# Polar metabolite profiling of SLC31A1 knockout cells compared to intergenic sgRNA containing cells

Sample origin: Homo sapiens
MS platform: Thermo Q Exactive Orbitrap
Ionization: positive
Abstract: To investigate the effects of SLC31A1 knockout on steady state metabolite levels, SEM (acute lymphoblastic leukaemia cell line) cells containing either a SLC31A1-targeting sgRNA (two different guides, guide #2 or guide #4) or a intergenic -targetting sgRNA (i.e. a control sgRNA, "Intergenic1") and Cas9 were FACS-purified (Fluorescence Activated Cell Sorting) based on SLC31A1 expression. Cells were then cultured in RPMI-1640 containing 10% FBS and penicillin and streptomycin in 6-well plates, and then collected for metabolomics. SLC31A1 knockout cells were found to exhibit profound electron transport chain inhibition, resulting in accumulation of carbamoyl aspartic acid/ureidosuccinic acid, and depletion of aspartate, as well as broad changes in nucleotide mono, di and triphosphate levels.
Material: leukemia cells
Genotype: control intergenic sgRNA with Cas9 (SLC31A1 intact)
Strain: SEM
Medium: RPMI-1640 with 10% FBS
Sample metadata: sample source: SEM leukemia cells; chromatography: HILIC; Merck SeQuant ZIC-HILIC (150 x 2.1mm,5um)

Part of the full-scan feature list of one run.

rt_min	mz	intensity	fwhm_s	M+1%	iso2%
5.41	266.065	3.6e5	16	-	-
5.41	191.048	3.6e5	13	-	-
5.41	248.076	3.0e5	14	-	-
5.41	186.040	2.9e5	23	-	-
5.41	257.065	2.6e5	9	-	-
5.41	301.120	2.5e5	10	-	-
5.41	178.071	2.3e5	18	-	-
5.43	274.092	2.0e6	16	17	-
5.43	217.118	1.5e6	13	13	-
5.43	134.081	1.4e6	17	-	-
5.43	173.033	1.1e6	15	-	-
5.43	92.110	1.1e6	3	-	-
5.43	245.065	8.9e5	15	-	-
5.43	132.065	6.2e5	14	-	-
5.43	286.092	6.1e5	20	-	-
5.43	126.079	5.8e5	13	-	-
5.43	142.073	3.2e5	11	-	-
5.43	97.028	2.3e5	28	-	-
5.45	103.039	1.1e6	40	-	-
5.45	85.028	5.2e5	42	-	-
5.45	322.093	4.2e5	10	-	-
5.45	237.087	3.4e5	16	-	-
5.45	277.147	2.4e5	13	-	-
5.45	156.078	2.2e5	10	-	-
5.47	196.060	9.9e5	18	-	-
5.47	158.045	4.9e5	16	-	-
5.47	295.158	4.3e5	11	-	-
5.47	330.118	4.2e5	20	-	-
5.47	197.053	3.7e5	13	-	-
5.47	213.123	3.1e5	15	-	-
5.47	113.023	2.5e5	14	-	-
5.49	152.070	4.3e5	21	-	-
5.49	82.052	3.7e5	17	-	-
5.50	447.973	3.7e5	13	-	-
5.50	185.056	3.3e5	16	-	-
5.50	194.066	2.5e5	17	-	-
5.50	231.050	2.2e5	36	-	-
5.52	217.090	4.2e5	22	-	-
5.52	288.082	3.2e5	20	-	-
5.52	789.616	2.3e5	71	-	-
5.54	760.582	4.0e5	76	-	-
5.54	127.087	3.0e5	40	-	-
5.54	373.168	2.4e5	17	-	-
5.56	306.165	3.0e5	9	-	-
5.56	528.073	2.3e5	11	-	-
5.58	91.107	4.2e5	11	-	-
5.58	159.069	3.5e5	11	-	-
5.58	348.109	2.9e5	13	-	-
5.58	138.122	2.6e5	8	-	-
5.60	138.116	1.4e6	14	-	-
5.60	197.044	9.5e5	24	-	-
5.60	147.076	5.8e5	49	-	-
5.60	145.097	5.0e5	34	-	-
5.60	419.964	4.3e5	60	-	-
5.60	87.044	4.3e5	13	-	-
5.60	180.145	4.1e5	14	-	-
5.60	160.074	4.0e5	14	-	-
5.62	230.066	1.8e6	26	15	-
5.62	252.086	7.3e5	23	-	-
5.62	346.149	6.7e5	13	-	-
5.62	173.128	5.0e5	15	-	-
5.62	287.087	2.8e5	23	-	-
5.64	114.055	7.3e5	57	-	-
5.64	815.934	7.3e5	64	-	-
5.64	247.166	5.1e5	60	-	-
5.64	353.166	4.1e5	11	-	-
5.64	132.097	2.7e5	10	-	-
5.64	263.050	2.2e5	14	-	-
5.66	159.083	4.4e5	8	-	-
5.68	192.096	1.1e6	15	-	-
5.68	192.094	8.6e5	20	-	-
5.68	317.134	7.0e5	23	-	-
5.68	315.082	6.6e5	21	-	-
5.68	192.075	5.5e5	21	-	-
5.68	289.136	4.6e5	18	-	-
5.68	192.018	4.2e5	10	-	-
5.68	98.071	3.7e5	16	-	-
5.68	147.065	2.3e5	18	-	-
5.70	175.079	3.5e5	28	-	-
5.70	271.038	3.1e5	21	-	-
5.71	169.061	1.2e6	23	-	-
5.71	164.092	6.1e5	20	-	-
5.71	128.071	4.9e5	32	-	-
5.73	193.084	5.2e5	17	-	-
5.73	76.076	3.0e5	10	-	-
5.73	163.079	2.8e5	24	-	-
5.73	295.064	2.4e5	13	-	-
5.75	192.079	1.4e6	16	-	-
5.75	192.077	1.1e6	21	-	-
5.75	296.060	9.3e5	16	-	-
5.75	192.015	5.5e5	13	-	-
5.75	132.066	5.3e5	44	-	-
5.75	270.064	3.4e5	20	-	-
5.75	391.151	2.9e5	13	-	-
5.75	260.124	2.5e5	17	-	-
5.75	192.072	2.4e5	8	-	-
5.77	216.058	4.8e5	20	-	-
5.77	420.956	2.7e5	55	-	-
5.79	284.076	2.2e6	16	16	-
5.79	144.077	3.4e5	18	-	-
